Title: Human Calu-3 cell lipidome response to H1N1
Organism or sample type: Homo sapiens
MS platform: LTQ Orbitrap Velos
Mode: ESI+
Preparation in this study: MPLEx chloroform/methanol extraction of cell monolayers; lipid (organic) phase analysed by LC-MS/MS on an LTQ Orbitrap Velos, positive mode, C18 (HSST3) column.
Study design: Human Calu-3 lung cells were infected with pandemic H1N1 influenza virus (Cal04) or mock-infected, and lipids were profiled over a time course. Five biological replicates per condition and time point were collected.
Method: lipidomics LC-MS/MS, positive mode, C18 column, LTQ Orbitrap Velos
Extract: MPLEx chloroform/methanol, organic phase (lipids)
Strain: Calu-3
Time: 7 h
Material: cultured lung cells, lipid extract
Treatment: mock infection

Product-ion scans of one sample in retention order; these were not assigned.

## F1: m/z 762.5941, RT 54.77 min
183.9911 (100), 184.9839 (34), 378.3301 (10), 186.0766 (9), 385.3646 (4), 744.6012 (3), 497.4432 (1), 479.3924 (1), 579.4428 (1)

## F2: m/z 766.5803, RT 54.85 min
668.5825 (100), 707.6418 (94), 625.7634 (42), 723.5038 (35), 526.3744 (13), 642.5669 (11), 385.2801 (11), 472.7068 (11), 512.1295 (10), 163.9355 (8), 427.0087 (8), 348.3214 (8), 669.4565 (4)

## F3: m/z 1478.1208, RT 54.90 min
718.6377 (100), 760.6418 (78), 786.6563 (46), 692.7203 (42), 732.7228 (24), 744.6480 (17), 774.6791 (14), 733.6752 (14), 745.7396 (12), 943.7517 (9), 734.7574 (9), 1419.1039 (7), 800.8333 (7), 969.6895 (7), 746.6870 (6), 706.7594 (6), 761.5275 (5), 787.6320 (5)

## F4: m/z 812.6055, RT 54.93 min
183.9743 (100), 185.0047 (31), 753.6207 (17), 605.6523 (14), 207.9958 (12), 186.0298 (9), 627.6472 (7), 689.5107 (5), 752.5927 (5), 725.6256 (5), 632.9154 (5), 454.2627 (3), 714.8087 (3), 629.7441 (2), 686.4602 (2), 504.4484 (2), 651.5038 (2), 636.6553 (2)

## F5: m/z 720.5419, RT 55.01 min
184.1054 (100), 579.5652 (83), 280.2479 (54), 379.2245 (40), 298.0989 (31), 509.4445 (29), 380.8389 (25), 345.3024 (20), 664.6409 (18), 185.1092 (8)

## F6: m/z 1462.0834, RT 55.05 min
184.0729 (100), 577.5170 (23), 603.5347 (18), 1297.3689 (6), 1268.6925 (4), 265.2528 (3), 849.4880 (2), 337.3126 (2), 756.2657 (2), 729.4227 (2), 117.0633 (2), 743.6394 (2), 1220.4844 (2), 341.0446 (2), 196.7738 (2), 328.9708 (2), 872.4440 (2), 141.1655 (2)

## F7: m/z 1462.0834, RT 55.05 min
718.5897 (100), 744.6053 (89), 603.6066 (57), 692.6661 (35), 732.6991 (29), 770.6021 (27), 746.5965 (12), 577.6364 (10), 758.7109 (10), 730.6425 (10), 716.6975 (8), 768.6619 (7), 1402.5089 (6), 901.9963 (6), 911.8550 (5), 693.7130 (5), 952.7811 (4), 842.5254 (4)

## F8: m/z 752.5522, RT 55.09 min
628.6829 (100), 627.7502 (65), 734.5884 (46), 387.3932 (42), 693.7653 (41), 460.3520 (29), 735.8424 (22), 733.7822 (19), 610.6786 (17), 629.7697 (13), 500.5901 (13), 393.2798 (12), 694.6487 (10)

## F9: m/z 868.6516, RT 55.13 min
850.7947 (100), 809.6649 (59), 586.4513 (37), 326.2476 (21), 527.3425 (19), 727.5968 (17), 465.2100 (17), 840.8171 (13), 584.2890 (12), 830.8657 (11), 490.5061 (9), 439.5294 (8), 500.9907 (7), 588.3926 (7), 504.5227 (7), 674.2776 (7), 571.1016 (7), 780.1539 (6)

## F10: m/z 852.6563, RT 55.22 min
512.2252 (100), 668.6129 (85), 511.3395 (60), 229.1170 (50), 492.3316 (44), 491.2418 (43), 669.4746 (36), 667.5585 (36), 793.6121 (34), 542.4265 (31), 798.7820 (30), 215.1548 (28), 510.6964 (27), 731.7964 (26), 835.6476 (25), 568.4001 (25), 484.4160 (25), 464.8195 (23)

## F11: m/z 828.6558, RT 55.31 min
769.7064 (100), 184.0700 (22), 785.3191 (22), 687.7394 (21), 769.0590 (13), 770.6876 (9), 754.8564 (8), 489.3441 (8), 643.6020 (7), 821.5277 (7), 766.6255 (6), 810.8069 (5), 811.4843 (5), 817.8855 (5), 730.5977 (5), 305.9979 (4), 186.0621 (3), 636.5079 (3)

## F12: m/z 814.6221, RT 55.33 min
184.1201 (100), 184.9863 (18), 673.6090 (8), 186.0180 (4), 564.8492 (3), 755.7828 (3), 716.7697 (3), 772.6198 (2), 504.5264 (2), 508.7155 (1), 691.9000 (1), 378.4362 (1), 549.5321 (1)

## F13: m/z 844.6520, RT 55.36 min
785.6244 (100), 184.0618 (28), 784.6653 (18), 703.6481 (17), 750.2363 (12), 661.5203 (11), 827.0021 (8), 262.0989 (8), 276.2477 (6), 786.6343 (4), 704.2823 (4), 770.7756 (3), 575.3011 (3), 481.2600 (3), 464.4125 (2), 783.6550 (2)

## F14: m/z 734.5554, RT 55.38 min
184.0367 (100), 185.0511 (37), 636.6939 (20), 717.8545 (12), 698.0886 (10), 292.3291 (9), 670.8910 (5), 304.0898 (3)

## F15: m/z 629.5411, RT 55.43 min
342.3380 (100), 343.3202 (59), 341.3648 (55), 270.2711 (6), 269.3274 (4), 203.1593 (3), 271.2606 (2), 204.1674 (2), 344.3876 (2), 396.3694 (2), 397.4044 (2), 345.3641 (1)

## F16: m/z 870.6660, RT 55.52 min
184.0123 (100), 309.3625 (95), 307.2994 (67), 811.7225 (42), 852.8344 (12), 729.7440 (11), 853.7782 (8), 722.0193 (7), 772.6963 (6), 353.4030 (5), 492.2419 (5), 623.0631 (5), 838.7051 (4), 470.1518 (4), 685.9435 (4), 289.3120 (4), 439.4326 (3), 451.3817 (3)

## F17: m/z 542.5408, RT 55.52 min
524.5305 (100), 285.2981 (28), 286.3011 (18), 267.2873 (17), 284.2947 (15), 257.2667 (13), 266.2843 (10), 256.2636 (9), 268.2911 (8), 506.5197 (7), 258.2693 (5), 303.3083 (4), 95.0858 (4), 522.5227 (3), 109.1014 (3), 302.3052 (2), 304.3113 (2), 110.1051 (1)

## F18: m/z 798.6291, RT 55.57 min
183.9720 (100), 739.5216 (24), 184.9690 (23), 755.6211 (11), 186.0611 (9), 657.5725 (4), 615.5555 (3), 510.3834 (2), 613.6448 (2), 675.5825 (1), 738.5463 (1), 591.5866 (1), 740.2723 (1)

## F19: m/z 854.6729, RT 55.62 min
795.5824 (100), 767.6570 (16), 307.0128 (12), 836.5258 (11), 714.5521 (9), 476.4872 (9), 811.5980 (8), 598.6057 (8), 729.9454 (8), 749.4863 (7), 727.0002 (7), 511.1544 (7), 588.4471 (7), 488.3334 (7), 671.7938 (6), 669.6433 (4), 507.9358 (4)

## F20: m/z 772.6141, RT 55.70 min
184.0878 (100), 185.0671 (36), 729.5890 (16), 186.1097 (11), 506.5927 (5), 436.4869 (5), 755.1176 (4), 631.6624 (4), 628.4518 (3), 504.1223 (2), 483.4240 (2), 649.3995 (2), 713.6915 (1), 357.3168 (1), 412.8026 (1)

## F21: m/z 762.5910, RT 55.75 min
184.0541 (100), 185.1096 (14), 459.2498 (4), 479.3054 (3)

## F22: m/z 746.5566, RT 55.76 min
605.5596 (100), 184.0378 (27), 604.5848 (14), 603.5898 (10), 185.0053 (4), 606.2235 (3), 185.9910 (2)

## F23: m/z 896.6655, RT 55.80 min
836.6691 (100), 184.1206 (49), 478.5022 (46), 504.2898 (45), 464.4456 (42), 490.4228 (25), 506.4160 (23), 626.2797 (21), 401.2957 (20), 262.0356 (20), 616.6030 (19), 729.6283 (18), 629.5870 (15), 558.5376 (15), 283.2556 (15), 528.5208 (14), 545.4284 (13), 799.9503 (13)

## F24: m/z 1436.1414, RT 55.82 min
718.6405 (100), 719.6697 (56), 732.6474 (15), 733.6500 (8), 902.7930 (6), 901.7471 (5), 692.7498 (2), 1377.2908 (2), 1378.1906 (2), 803.7046 (1), 744.6531 (1), 478.3507 (1)

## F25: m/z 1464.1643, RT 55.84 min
744.6377 (100), 745.6441 (84), 719.6257 (71), 718.6398 (69), 720.6165 (61), 746.6201 (20), 758.6464 (17), 759.6613 (13), 732.6354 (11), 733.7300 (11), 927.7849 (9), 734.6525 (8), 902.6759 (7), 1404.1588 (7), 928.7798 (6), 1405.1891 (6), 901.6654 (5), 903.7290 (4)

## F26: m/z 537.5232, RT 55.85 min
282.2788 (100), 299.3052 (24), 281.2951 (21), 95.0854 (4), 109.1012 (3), 537.5230 (3), 97.1011 (2), 123.1164 (2), 297.2791 (2), 239.2357 (2), 257.2472 (1), 281.0485 (1), 300.0619 (1)

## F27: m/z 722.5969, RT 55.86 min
184.0731 (100), 185.0767 (25), 186.0774 (11), 124.9998 (3), 104.1071 (1)

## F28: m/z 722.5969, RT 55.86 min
184.0797 (100), 185.0594 (28), 186.0296 (11), 576.6182 (3), 598.7828 (1), 438.1052 (1), 599.6464 (1), 702.3751 (1)

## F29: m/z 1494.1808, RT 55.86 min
774.6233 (100), 720.6189 (63), 775.6377 (61), 719.5822 (57), 718.6219 (54), 788.6237 (17), 732.6434 (15), 776.6785 (14), 789.6345 (11), 957.6908 (11), 733.6364 (9), 745.6088 (9), 749.6318 (8), 734.6636 (8), 958.6857 (7), 1435.2471 (7), 1434.1647 (7), 748.6377 (7)

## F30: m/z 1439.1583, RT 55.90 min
720.6470 (100), 718.6824 (60), 721.6428 (34), 719.6669 (32), 734.6624 (13), 732.6207 (13), 901.6899 (7), 733.6558 (5), 903.6825 (5), 902.7031 (4), 735.7238 (4), 1380.1514 (4), 1379.1915 (3), 904.7817 (2), 803.8271 (1), 805.7373 (1), 844.7731 (1)

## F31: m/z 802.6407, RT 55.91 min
184.0020 (100), 185.0280 (27), 770.6552 (7), 784.8264 (6), 186.0595 (6), 772.3473 (4), 413.4276 (4), 298.7584 (4), 538.3923 (3), 387.3710 (3), 416.3895 (3), 506.5199 (3), 759.6370 (3), 791.3798 (3), 519.3975 (2), 675.9166 (2), 537.4792 (2), 369.3055 (2)

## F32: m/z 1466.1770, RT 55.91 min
721.6370 (100), 720.6477 (87), 745.6343 (65), 744.6599 (53), 746.6323 (35), 722.6270 (26), 759.6542 (14), 734.6812 (12), 758.6641 (11), 735.6929 (11), 928.7899 (10), 747.6403 (7), 760.6830 (7), 719.7008 (6), 904.7252 (6), 929.7285 (6), 1407.2372 (6), 927.8033 (5)

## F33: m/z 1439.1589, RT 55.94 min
720.6910 (100), 721.6509 (49), 734.6857 (15), 903.7301 (10), 735.6653 (8), 719.7794 (7), 722.6347 (6), 904.7258 (6), 1382.1508 (3), 1381.1315 (3), 718.8210 (2), 805.6047 (2), 733.7446 (1), 723.7124 (1), 806.7203 (1)

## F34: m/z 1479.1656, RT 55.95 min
720.6565 (100), 760.6508 (67), 759.6754 (32), 721.6760 (31), 758.6652 (26), 761.6713 (19), 734.6697 (18), 719.6570 (15), 718.6298 (15), 774.7462 (13), 943.7102 (10), 735.7278 (9), 1421.2430 (7), 773.8004 (7), 733.7068 (5), 746.6592 (4), 772.7908 (4), 745.6846 (4)

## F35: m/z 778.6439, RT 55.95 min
184.0730 (100), 185.0765 (42), 186.0774 (40), 187.0809 (9), 167.0337 (4), 568.2749 (3), 204.7905 (3), 627.1024 (3), 743.3260 (3), 555.8343 (3), 644.1306 (3), 153.8519 (2), 274.0133 (2), 710.5781 (2), 514.3146 (2), 155.9547 (2)

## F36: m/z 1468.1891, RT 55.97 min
721.6290 (100), 747.6894 (100), 720.6359 (80), 722.6447 (77), 746.6604 (74), 748.7699 (43), 723.6425 (24), 745.6672 (16), 760.7191 (14), 761.7000 (13), 734.6663 (12), 735.7345 (11), 762.7223 (9), 1409.2092 (8), 1408.3505 (8), 744.6837 (8), 736.8192 (7), 904.7931 (7)

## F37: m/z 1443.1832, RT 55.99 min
721.6146 (100), 722.6168 (89), 720.6039 (39), 723.6338 (34), 735.7001 (17), 736.7190 (14), 905.7654 (9), 1384.1227 (9), 734.6873 (7), 904.7551 (6), 737.6127 (5), 906.7076 (4), 903.7208 (3), 1383.2299 (2), 846.3954 (2), 724.5319 (2)

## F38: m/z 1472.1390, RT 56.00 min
1111.6517 (100), 1112.7656 (49), 748.7709 (25), 750.7604 (23), 721.7255 (17), 736.8076 (17), 749.6495 (14), 735.6498 (14), 723.7496 (10), 724.6439 (10), 722.6685 (9), 537.5504 (9), 747.9410 (9), 966.7664 (9), 734.6558 (8), 908.5465 (6), 720.7028 (6), 1217.0602 (5)

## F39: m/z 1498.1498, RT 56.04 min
1137.6072 (100), 722.5807 (91), 721.6714 (83), 776.6584 (69), 775.6661 (63), 720.6581 (52), 723.7323 (46), 777.6996 (42), 1125.4752 (42), 1136.7213 (41), 1138.5713 (40), 1124.7692 (39), 774.7465 (29), 735.6598 (25), 1243.0262 (15), 958.8374 (13), 789.7402 (13), 959.7123 (11)

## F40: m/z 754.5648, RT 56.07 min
365.2522 (100), 364.2553 (73), 695.5009 (46), 390.3196 (46), 736.5995 (39), 391.3235 (35), 366.2399 (33), 389.2949 (27), 735.6571 (15), 613.6040 (13), 464.3942 (9), 724.3199 (8), 656.6311 (7), 537.4989 (5), 266.2481 (4), 267.2637 (4), 711.5518 (3), 465.4211 (3)

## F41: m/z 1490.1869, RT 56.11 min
746.6786 (100), 744.6212 (84), 720.6852 (53), 770.6943 (46), 745.6623 (25), 758.6897 (18), 760.7169 (12), 927.7189 (9), 784.6705 (7), 734.6581 (6), 1431.2292 (5), 929.8306 (4), 903.7794 (4), 953.6825 (4), 759.7640 (4), 719.8085 (4), 769.6946 (3), 928.7578 (2)

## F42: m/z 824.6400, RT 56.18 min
184.0291 (100), 765.8070 (46), 644.8646 (33), 185.1226 (23), 537.4524 (17), 662.8529 (11), 641.6240 (11), 538.6571 (9), 806.5166 (9), 646.8976 (7), 405.3086 (5), 281.1705 (4), 639.6831 (4), 616.7231 (3), 389.4619 (3), 186.0055 (3)

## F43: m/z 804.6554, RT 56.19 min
184.0730 (100), 185.0768 (21), 186.0774 (17), 146.9813 (3), 621.5190 (3), 745.5071 (3), 104.1065 (2), 663.5295 (2), 401.7072 (2), 753.1296 (2), 706.5632 (2), 561.0212 (1), 588.7210 (1), 381.7948 (1), 381.4254 (1), 179.0349 (1), 95.9416 (1), 693.4105 (1)

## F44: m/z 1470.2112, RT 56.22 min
748.6363 (100), 721.6010 (88), 747.6919 (79), 722.7153 (75), 749.7239 (68), 723.6527 (57), 720.6149 (41), 746.6149 (33), 736.7421 (19), 761.6694 (17), 735.7908 (14), 931.8245 (12), 763.7002 (11), 750.7961 (11), 762.6404 (10), 905.7664 (9), 1410.2306 (9), 932.7323 (6)

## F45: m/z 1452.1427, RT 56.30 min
720.7220 (100), 732.7427 (66), 746.6829 (41), 706.8030 (27), 1440.5717 (11), 932.3904 (10), 722.7550 (6), 704.7845 (6), 747.9401 (5), 817.8693 (5), 733.7410 (5), 578.7162 (4), 1393.4178 (4), 721.7679 (4), 414.0447 (4), 1089.8367 (3), 734.8336 (2), 870.6334 (2)

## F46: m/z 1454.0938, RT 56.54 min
720.7509 (100), 746.6559 (89), 747.8329 (75), 721.6509 (66), 732.8146 (64), 706.6571 (55), 733.7944 (54), 734.8845 (52), 707.6826 (27), 1436.2413 (20), 722.4965 (18), 1394.3013 (17), 916.9784 (12), 904.7125 (11), 752.6171 (10), 392.4146 (10), 1269.4375 (10), 915.6414 (10)

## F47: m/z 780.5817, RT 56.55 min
184.0728 (100), 164.0078 (28), 639.5288 (26), 617.5506 (19), 120.9665 (16), 390.3047 (10), 146.9814 (10), 468.4945 (7), 646.8115 (7), 106.9920 (7), 637.4024 (6), 434.9098 (6), 446.1117 (6), 169.1795 (5), 216.9573 (5), 173.0138 (5)

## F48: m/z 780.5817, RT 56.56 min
600.7029 (100), 721.7148 (46), 618.6490 (44), 542.2758 (27), 390.3828 (23), 757.2428 (21), 737.7588 (20), 639.7575 (12), 724.8481 (11), 597.4901 (8), 588.5511 (8), 611.7904 (7), 441.2004 (6), 576.7833 (6), 184.1246 (2)

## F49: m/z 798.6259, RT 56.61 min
184.0224 (100), 755.5542 (39), 185.0977 (34), 657.6503 (16), 186.0728 (11), 675.7225 (9), 739.6057 (8), 798.6237 (6), 613.7288 (4), 591.7928 (2), 756.6281 (2), 510.4717 (2), 208.0035 (2), 655.9299 (1), 738.5378 (1), 615.7057 (1), 711.6337 (1), 487.2253 (1)

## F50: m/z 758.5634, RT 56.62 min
617.5947 (100), 184.0171 (86), 294.3141 (16), 699.6290 (13), 635.5717 (3), 634.5874 (3), 296.3634 (2), 698.9041 (2), 493.8977 (1), 604.6312 (1), 564.6824 (1), 502.7274 (1), 729.6204 (1), 618.6932 (1)

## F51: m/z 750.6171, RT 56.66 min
184.0732 (100), 186.0775 (45), 185.0768 (44), 187.0811 (9), 124.9998 (3), 164.0080 (2), 707.4943 (2), 120.9664 (2), 104.1069 (2), 188.0825 (1), 127.0040 (1)

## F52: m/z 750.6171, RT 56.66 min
184.0756 (100), 707.6691 (51), 186.0720 (48), 185.0577 (42), 708.6464 (22), 187.0215 (22), 412.3020 (13), 387.3984 (8), 364.2809 (7), 653.4673 (7), 732.6180 (6), 733.5487 (6), 459.3766 (5), 163.9764 (4), 188.2298 (4), 508.5387 (2), 385.4135 (2), 361.3542 (2)

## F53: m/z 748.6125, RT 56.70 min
183.9784 (100), 184.9900 (27), 186.0007 (10)

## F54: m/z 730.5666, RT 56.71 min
184.0729 (100), 340.2922 (80), 341.2950 (47), 339.2890 (47), 391.2802 (12), 390.2766 (8), 392.2812 (8), 730.5748 (4), 293.3041 (3), 266.2848 (2), 551.3389 (2), 106.9436 (2), 553.7894 (2), 664.6685 (2), 171.1384 (2), 104.1030 (2), 524.8519 (2), 117.8859 (1)

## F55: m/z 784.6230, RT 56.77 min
488.2537 (100), 725.5868 (65), 184.0661 (53), 520.1880 (26), 197.9925 (20), 660.4832 (16), 442.3577 (13), 489.3023 (11), 661.5925 (11), 279.9658 (8), 487.1652 (8), 485.1958 (8), 322.2802 (8), 165.9644 (7), 519.2008 (6), 461.3418 (6), 460.3520 (6), 470.0856 (5)

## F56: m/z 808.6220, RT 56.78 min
749.5720 (100), 625.6149 (95), 184.0393 (35), 667.8241 (7), 626.5424 (6), 646.7092 (4), 750.3115 (3), 487.2842 (3), 628.7478 (3), 669.2050 (3), 630.7058 (2), 792.0811 (2), 386.2430 (2), 736.5334 (1), 502.2307 (1), 484.4560 (1), 554.5109 (1), 370.2951 (1)

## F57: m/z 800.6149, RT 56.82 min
184.0592 (100), 757.6260 (59), 412.4763 (15), 491.4247 (10), 515.3639 (9), 504.3360 (8), 659.5846 (6), 742.0071 (6)

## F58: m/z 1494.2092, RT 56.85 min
747.6689 (100), 746.6778 (85), 748.6872 (19), 761.6890 (16), 760.6793 (13), 930.7175 (9), 929.7070 (7), 1434.2251 (5), 721.6878 (4), 773.7153 (4), 762.7322 (3), 720.7349 (3), 931.7178 (3), 772.6941 (3), 1435.2200 (2), 774.7318 (1), 832.7601 (1)

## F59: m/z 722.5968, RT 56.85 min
184.0105 (100), 185.0086 (32), 186.0182 (14)

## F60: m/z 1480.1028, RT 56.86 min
747.6573 (100), 721.5859 (78), 735.6959 (74), 720.5909 (66), 761.6318 (63), 746.6611 (61), 760.7123 (59), 734.7683 (57), 748.6141 (51), 733.7428 (27), 736.8003 (23), 749.5816 (21), 918.7145 (15), 762.7086 (15), 722.6227 (15), 1422.3909 (12), 930.7689 (9), 775.6636 (8)

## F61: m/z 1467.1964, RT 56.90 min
746.6433 (100), 720.6482 (86), 747.6585 (43), 721.6456 (39), 760.6498 (18), 734.6624 (13), 903.6321 (10), 929.6583 (9), 1408.2010 (6), 761.6314 (6), 735.6296 (6), 1407.1924 (5), 930.8368 (5), 904.7351 (4), 805.7395 (2), 748.5851 (1), 831.8003 (1)

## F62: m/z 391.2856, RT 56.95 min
294.2966 (100), 293.3180 (11), 174.2099 (1), 312.3430 (1)

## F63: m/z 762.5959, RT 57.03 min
184.0632 (100), 321.3621 (15), 296.2513 (13), 166.0311 (11), 322.3476 (10), 320.2675 (7), 719.5192 (7), 638.7682 (6), 607.8826 (5), 742.1798 (5), 475.5744 (4), 565.6424 (4), 666.3029 (4), 294.3540 (3), 726.9712 (3), 610.6319 (3), 500.2982 (2), 186.0837 (2)

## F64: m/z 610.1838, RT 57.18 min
355.0699 (100), 285.0096 (46), 221.0843 (37), 149.0448 (26), 299.0615 (24), 281.0509 (21), 239.0948 (16), 400.9845 (16), 415.0368 (10), 418.9950 (9), 266.9990 (8), 344.9767 (8), 167.0552 (4), 225.0427 (4), 268.9779 (2), 147.0656 (2), 326.9654 (2), 339.0389 (2)

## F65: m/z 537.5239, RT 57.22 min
281.2529 (100), 537.5276 (65), 263.2446 (34), 141.1224 (31), 155.1905 (31), 239.1967 (25), 169.1388 (24), 297.2947 (21), 165.1410 (14), 99.0473 (14), 113.0960 (11), 137.1553 (8), 179.1945 (5), 169.9522 (4), 519.4633 (4), 298.3628 (2)

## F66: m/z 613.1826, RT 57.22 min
358.0674 (100), 357.0673 (96), 356.0702 (82), 355.0695 (40), 149.0447 (34), 221.0841 (34), 287.0068 (25), 222.0844 (25), 223.0806 (24), 285.0092 (22), 286.0099 (20), 300.0623 (17), 282.0518 (15), 301.0585 (15), 239.0951 (15), 418.0351 (15), 283.0472 (14), 288.0063 (14)

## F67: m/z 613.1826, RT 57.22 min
357.0890 (100), 356.1324 (77), 358.1404 (48), 269.3122 (33), 580.0090 (29), 355.0605 (14), 327.3606 (12), 223.1090 (11), 372.2240 (10), 373.0644 (7), 281.2328 (7), 157.0731 (6), 177.1493 (6), 374.1071 (5), 309.3730 (5), 220.9417 (4), 416.0739 (4), 185.1708 (4)

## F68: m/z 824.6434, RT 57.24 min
184.0123 (100), 185.1035 (37), 765.7202 (13), 683.6759 (9), 639.5264 (7), 186.1649 (6), 262.0073 (5), 311.2767 (4), 641.5773 (3), 742.7473 (3), 682.5272 (3), 665.8446 (2), 504.5285 (2), 484.5361 (2), 434.2527 (2), 807.0428 (2), 542.3367 (2), 481.2547 (2)

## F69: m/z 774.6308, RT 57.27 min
184.0171 (100), 184.9897 (26), 731.5914 (15), 185.9774 (10), 633.5919 (2), 414.3637 (2), 510.4499 (1), 651.6714 (1)

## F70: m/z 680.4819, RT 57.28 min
636.4315 (100), 453.8469 (71), 345.3994 (70), 637.6375 (53), 285.1897 (48), 339.2425 (44), 676.4253 (39), 309.3664 (33), 620.7668 (32), 297.2087 (21)

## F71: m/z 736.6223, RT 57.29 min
612.5243 (100), 296.3423 (80), 294.3229 (74), 611.6292 (43), 589.6653 (43), 590.6466 (36), 184.0031 (17), 720.7064 (16), 450.1092 (15), 292.2580 (11), 495.4507 (11), 288.2777 (7), 449.2294 (7)

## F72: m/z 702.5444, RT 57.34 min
364.2551 (100), 339.3289 (28), 392.3316 (22), 684.6308 (17), 503.3831 (6), 219.0971 (3), 630.7448 (3), 561.5958 (2), 432.0073 (2), 614.5350 (1)

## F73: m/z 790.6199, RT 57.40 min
183.9909 (100), 185.0569 (22), 186.0629 (12), 550.3997 (3), 525.4551 (2), 605.6257 (2), 508.4467 (2), 392.2953 (2), 663.6556 (2), 733.8811 (2), 747.7487 (1), 636.6415 (1), 404.3422 (1), 731.5103 (1), 413.2000 (1), 551.5872 (1)

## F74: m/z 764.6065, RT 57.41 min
184.1435 (100), 584.5272 (60), 404.3467 (35), 747.4672 (32), 185.0815 (24), 499.2875 (23), 602.6067 (23), 186.1094 (21), 561.5760 (18), 450.4069 (17), 735.8641 (16), 297.3492 (12), 522.6649 (12), 666.5557 (10), 481.2985 (8), 720.6531 (4)
